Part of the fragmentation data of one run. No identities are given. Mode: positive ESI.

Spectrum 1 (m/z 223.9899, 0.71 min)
  70.065: 5
  86.993: 5
  105.003: 5
  116.988: 12
  134.999: 92
  144.983: 5
  145.035: 9
  153.010: 43
  162.994: 92
  172.978: 6
  173.030: 20
  181.005: 3
  190.989: 100
  200.973: 5
  201.024: 3
  218.984: 94

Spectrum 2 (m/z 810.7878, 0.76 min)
  106.951: 12
  122.925: 100
  158.965: 10
  174.939: 26
  180.894: 6
  190.913: 21
  198.867: 14
  226.953: 30
  242.927: 89
  242.952: 6
  248.883: 11
  250.881: 14
  258.900: 54
  266.855: 17
  274.874: 12
  316.870: 12
  318.868: 20
  326.889: 7
  334.843: 26
  362.927: 6
  378.903: 23
  386.859: 10
  394.878: 18
  402.831: 10
  430.914: 8
  446.890: 21
  452.844: 7
  454.842: 8
  462.865: 23
  470.817: 13
  478.835: 6
  514.874: 9
  530.847: 7
  538.804: 7
  582.864: 5
  598.843: 7

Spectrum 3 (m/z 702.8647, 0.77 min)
  90.977: 33
  158.964: 38
  226.952: 100
  350.835: 4
  362.926: 18
  430.914: 8

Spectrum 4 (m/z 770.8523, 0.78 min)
  90.976: 19
  122.924: 5
  158.964: 36
  226.952: 100
  350.837: 4
  362.927: 24
  384.821: 3
  430.915: 17
  434.799: 5
  436.796: 4
  452.767: 4
  486.763: 3
  488.770: 4
  502.740: 5
  504.743: 10
  520.725: 4
  526.725: 4
  572.720: 3
  588.749: 4
  594.711: 5
  610.688: 4

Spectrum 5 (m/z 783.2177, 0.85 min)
  97.028: 22
  98.984: 68
  99.044: 3
  109.028: 5
  127.039: 46
  145.049: 39
  163.060: 11
  225.016: 26
  261.037: 100
  279.048: 8
  325.113: 9

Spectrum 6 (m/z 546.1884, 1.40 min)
  110.071: 6
  113.009: 5
  122.071: 100
  124.087: 6
  129.103: 8
  131.169: 5
  133.061: 6
  144.049: 7
  202.074: 5
  247.072: 7
  263.107: 9
  264.075: 13
  265.112: 15
  283.123: 20
  296.046: 59
  362.091: 8
  380.104: 7
  528.175: 5
  546.190: 28

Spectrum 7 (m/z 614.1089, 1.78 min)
  131.045: 8
  155.082: 25
  181.061: 100
  182.069: 8
  193.028: 6
  238.083: 3
  247.039: 19
  256.093: 59
  257.101: 7
  304.060: 5
  322.071: 88

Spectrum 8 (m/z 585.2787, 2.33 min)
  86.096: 4
  110.071: 4
  118.032: 10
  130.032: 5
  147.059: 58
  148.062: 16
  149.074: 17
  150.077: 5
  177.033: 15
  178.036: 5
  181.046: 12
  199.072: 6
  205.047: 5
  209.005: 4
  214.098: 6
  231.044: 30
  232.047: 17
  244.166: 4
  254.063: 7
  255.065: 5
  259.118: 7
  288.065: 6
  289.068: 6
  293.099: 5
  294.102: 6
  296.074: 3
  309.076: 5
  325.100: 93
  326.102: 100
  344.181: 5
  380.115: 6
  437.141: 9
  438.155: 12
  454.142: 7
  455.146: 21
  567.197: 4

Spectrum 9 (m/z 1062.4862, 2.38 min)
  118.050: 2
  118.058: 2
  127.086: 9
  155.081: 5
  171.076: 3
  226.118: 3
  244.129: 13
  268.129: 4
  270.108: 4
  301.150: 4
  311.173: 3
  321.156: 4
  339.166: 4
  396.190: 3
  414.199: 17
  424.180: 2
  436.222: 3
  465.248: 2
  477.211: 4
  493.239: 4
  495.219: 3
  511.251: 65
  534.233: 2
  552.240: 2
  568.274: 23
  780.352: 9
  819.372: 2
  837.372: 8
  1044.472: 7
  1062.486: 100

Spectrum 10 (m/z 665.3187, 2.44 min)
  86.096: 3
  138.055: 4
  183.149: 9
  211.144: 6
  214.098: 100
  241.109: 12
  252.077: 19
  254.093: 3
  269.104: 11
  312.075: 10
  316.187: 15
  350.138: 4
  369.167: 7
  380.136: 10
  397.163: 5
  426.190: 4
  437.157: 9
  454.184: 8
  463.223: 5
  539.272: 23
  567.267: 17

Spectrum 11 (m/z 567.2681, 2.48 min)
  214.097: 14
  241.109: 92
  269.103: 24
  286.130: 12
  369.167: 42
  397.162: 26
  426.189: 33
  454.183: 43
  539.271: 100
  567.266: 53

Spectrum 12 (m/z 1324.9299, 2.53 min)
  295.094: 100
  296.097: 13
  313.105: 9
  442.147: 13
  443.149: 4

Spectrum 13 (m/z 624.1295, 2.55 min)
  76.021: 6
  86.096: 4
  130.065: 12
  162.022: 8
  178.042: 21
  179.049: 16
  203.103: 4
  221.048: 4
  233.059: 6
  257.024: 100
  259.021: 7
  274.140: 4
  308.091: 22
  439.128: 3
  465.130: 5

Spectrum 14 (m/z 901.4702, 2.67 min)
  171.077: 6
  182.045: 13
  183.149: 4
  213.124: 61
  229.155: 100
  246.043: 5
  263.070: 17
  411.261: 4
  491.217: 34

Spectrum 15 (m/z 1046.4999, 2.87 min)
  129.102: 25
  133.061: 6
  145.967: 5
  215.139: 13
  217.118: 9
  226.082: 7
  226.120: 11
  230.116: 7
  231.097: 10
  244.094: 18
  244.131: 22
  359.120: 11
  377.050: 6
  480.510: 6
  487.214: 7
  517.235: 8
  552.243: 11
  588.265: 14
  592.304: 7
  625.319: 9
  626.325: 7
  647.305: 7
  699.288: 7
  717.306: 29
  812.379: 9
  830.391: 91
  856.001: 5
  1046.507: 100

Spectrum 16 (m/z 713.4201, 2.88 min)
  84.082: 8
  115.088: 15
  129.104: 15
  148.063: 8
  197.132: 4
  198.127: 16
  214.158: 3
  226.084: 3
  226.096: 6
  226.123: 100
  237.128: 6
  261.150: 4
  265.124: 5
  339.210: 30
  371.200: 8
  389.212: 4
  394.170: 4
  469.239: 8
  481.202: 3
  486.182: 3
  486.266: 72

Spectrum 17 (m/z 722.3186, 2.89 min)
  84.046: 5
  120.083: 35
  121.086: 8
  130.052: 3
  166.089: 51
  167.093: 16
  186.095: 4
  203.122: 4
  215.143: 5
  216.102: 5
  217.086: 6
  217.122: 16
  226.123: 11
  234.113: 3
  267.121: 7
  278.108: 5
  279.111: 3
  295.135: 45
  296.138: 29
  309.114: 3
  323.178: 8
  328.172: 7
  331.168: 21
  339.126: 5
  341.189: 4
  392.173: 7
  428.153: 4
  428.223: 100
  452.212: 4

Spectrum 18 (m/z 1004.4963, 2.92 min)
  110.071: 4
  121.022: 3
  127.088: 6
  129.103: 5
  155.082: 5
  185.093: 8
  203.104: 11
  217.120: 100
  226.123: 7
  229.157: 51
  231.100: 19
  242.116: 6
  244.133: 7
  268.130: 6
  312.195: 11
  330.212: 6
  332.128: 9
  350.142: 46
  376.194: 40
  514.286: 9
  560.287: 15
  578.292: 88

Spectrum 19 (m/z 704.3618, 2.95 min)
  84.046: 10
  84.083: 15
  86.062: 15
  86.098: 17
  98.061: 7
  101.072: 7
  110.073: 8
  115.089: 21
  127.089: 12
  129.105: 18
  136.067: 9
  136.079: 23
  155.084: 7
  169.137: 20
  171.081: 13
  189.090: 8
  197.133: 20
  198.127: 9
  217.122: 9
  226.124: 65
  230.120: 16
  231.102: 9
  233.134: 11
  244.135: 21
  248.129: 9
  249.110: 9
  261.129: 9
  314.181: 13
  327.174: 14
  328.158: 12
  342.186: 6
  345.186: 100
  360.198: 8
  428.223: 12
  508.250: 10
  563.518: 18

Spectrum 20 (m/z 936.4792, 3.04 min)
  127.086: 21
  129.102: 4
  143.082: 4
  155.081: 15
  169.097: 4
  171.076: 10
  183.149: 13
  189.087: 3
  226.118: 7
  238.119: 3
  244.129: 23
  250.120: 3
  256.129: 5
  268.129: 9
  301.150: 5
  311.171: 4
  325.151: 3
  339.165: 5
  396.184: 4
  408.226: 4
  414.199: 27
  426.234: 3
  493.238: 5
  495.286: 3
  505.277: 6
  511.251: 100
  523.287: 8
  568.272: 43
  693.354: 4
  778.409: 7
  861.448: 4
  936.475: 76

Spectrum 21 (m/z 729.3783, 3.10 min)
  84.046: 12
  84.082: 13
  86.061: 11
  86.098: 19
  115.088: 14
  120.083: 7
  127.089: 16
  129.104: 11
  133.063: 6
  141.104: 10
  147.078: 6
  155.084: 34
  169.100: 7
  171.080: 8
  186.127: 15
  198.127: 9
  215.144: 7
  226.123: 49
  229.159: 11
  244.098: 10
  244.171: 8
  256.134: 11
  258.114: 6
  284.130: 100
  314.177: 8
  355.168: 35
  369.221: 31
  397.217: 51
  454.239: 18
  475.190: 10
  501.206: 12
  516.276: 97
  546.232: 14
  559.283: 28
  624.346: 11
  729.383: 7

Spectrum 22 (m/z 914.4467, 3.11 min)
  127.086: 3
  129.102: 39
  167.118: 4
  171.076: 4
  194.129: 4
  195.113: 8
  197.166: 4
  217.119: 21
  226.119: 10
  231.098: 8
  337.152: 13
  344.182: 3
  355.162: 18
  394.174: 22
  412.182: 3
  420.191: 22
  423.226: 6
  428.216: 5
  438.200: 27
  456.211: 23
  466.194: 8
  468.247: 11
  472.278: 4
  549.232: 10
  551.278: 4
  557.259: 8
  567.243: 14
  569.291: 4
  585.253: 44
  652.335: 4
  662.315: 6
  670.343: 38
  680.327: 19
  698.338: 100
  795.389: 4
  914.449: 86

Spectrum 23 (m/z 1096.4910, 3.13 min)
  132.102: 9
  213.087: 9
  225.098: 13
  226.082: 22
  229.155: 28
  240.098: 15
  241.082: 32
  243.109: 26
  258.108: 20
  337.114: 23
  339.203: 23
  340.187: 9
  351.130: 15
  354.141: 18
  355.125: 12
  357.213: 14
  368.157: 12
  369.141: 45
  372.152: 12
  386.168: 17
  420.153: 8
  438.163: 13
  448.147: 14
  455.189: 9
  465.173: 14
  466.157: 19
  483.183: 43
  500.210: 27
  593.231: 8
  594.215: 25
  611.242: 98
  723.257: 35
  740.284: 100
  757.310: 11
  851.314: 22
  868.341: 18

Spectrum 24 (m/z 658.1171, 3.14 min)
  85.040: 4
  86.097: 3
  113.035: 3
  131.045: 10
  155.082: 29
  156.086: 11
  159.092: 4
  181.061: 100
  182.065: 52
  183.072: 4
  193.028: 7
  239.089: 3
  247.039: 15
  248.042: 9
  256.093: 49
  257.097: 41
  258.104: 5
  304.060: 4
  305.063: 4
  322.071: 65
  323.074: 55
  324.070: 6
  325.072: 4

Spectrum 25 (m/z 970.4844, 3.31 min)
  127.086: 5
  155.081: 23
  185.165: 4
  186.123: 10
  187.071: 3
  197.128: 4
  215.139: 6
  229.118: 6
  243.134: 4
  244.093: 5
  256.129: 11
  284.125: 100
  300.156: 7
  351.202: 4
  369.214: 30
  383.194: 5
  395.156: 3
  397.209: 56
  468.282: 11
  478.265: 4
  496.277: 24
  497.236: 4
  593.293: 4
  610.320: 16
  625.320: 17
  709.387: 15
  739.361: 5
  740.347: 6
  757.372: 91
  838.428: 8
  970.482: 24

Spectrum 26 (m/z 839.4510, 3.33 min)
  127.087: 7
  155.081: 5
  169.134: 4
  215.139: 100
  272.161: 16
  339.240: 4
  385.245: 49

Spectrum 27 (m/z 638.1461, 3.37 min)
  130.065: 11
  143.073: 3
  162.022: 9
  178.042: 19
  179.048: 15
  221.048: 4
  233.059: 5
  244.129: 5
  257.024: 100
  308.091: 19

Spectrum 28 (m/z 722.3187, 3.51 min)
  84.046: 5
  86.098: 5
  98.061: 6
  101.072: 4
  115.088: 4
  126.057: 5
  169.136: 16
  195.116: 5
  197.132: 10
  203.122: 6
  216.102: 8
  217.085: 6
  226.123: 18
  227.125: 6
  234.113: 4
  244.134: 4
  267.121: 5
  268.125: 4
  269.121: 5
  323.177: 10
  324.180: 5
  325.183: 4
  328.173: 9
  328.229: 21
  329.175: 4
  330.178: 3
  331.168: 25
  332.171: 12
  333.172: 7
  341.189: 4
  393.176: 5
  394.172: 7
  428.153: 4
  428.223: 100
  429.226: 57
  430.228: 63

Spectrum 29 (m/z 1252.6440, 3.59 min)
  127.086: 5
  155.081: 11
  171.077: 3
  186.124: 8
  215.140: 3
  256.129: 5
  284.090: 5
  284.125: 63
  369.213: 20
  397.209: 42
  468.281: 8
  496.277: 16
  497.234: 4
  610.319: 13
  643.330: 100
  680.286: 3
  709.384: 9
  856.439: 64

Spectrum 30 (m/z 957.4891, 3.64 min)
  127.086: 5
  155.081: 20
  186.124: 9
  187.071: 4
  197.128: 4
  229.118: 3
  231.098: 4
  243.134: 4
  256.129: 10
  284.125: 100
  300.156: 6
  351.203: 4
  369.214: 31
  383.193: 5
  397.209: 57
  468.282: 11
  478.266: 4
  496.277: 24
  497.236: 4
  593.294: 3
  610.319: 14
  625.320: 16
  643.330: 11
  709.387: 15
  711.366: 3
  726.366: 5
  744.377: 76
  838.429: 7
  957.486: 19

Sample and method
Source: Escherichia coli
Mass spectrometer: Orbitrap ID-X
Sample: extract: XAD resin; method: Orbitrap ID-X LC-MS/MS
Project: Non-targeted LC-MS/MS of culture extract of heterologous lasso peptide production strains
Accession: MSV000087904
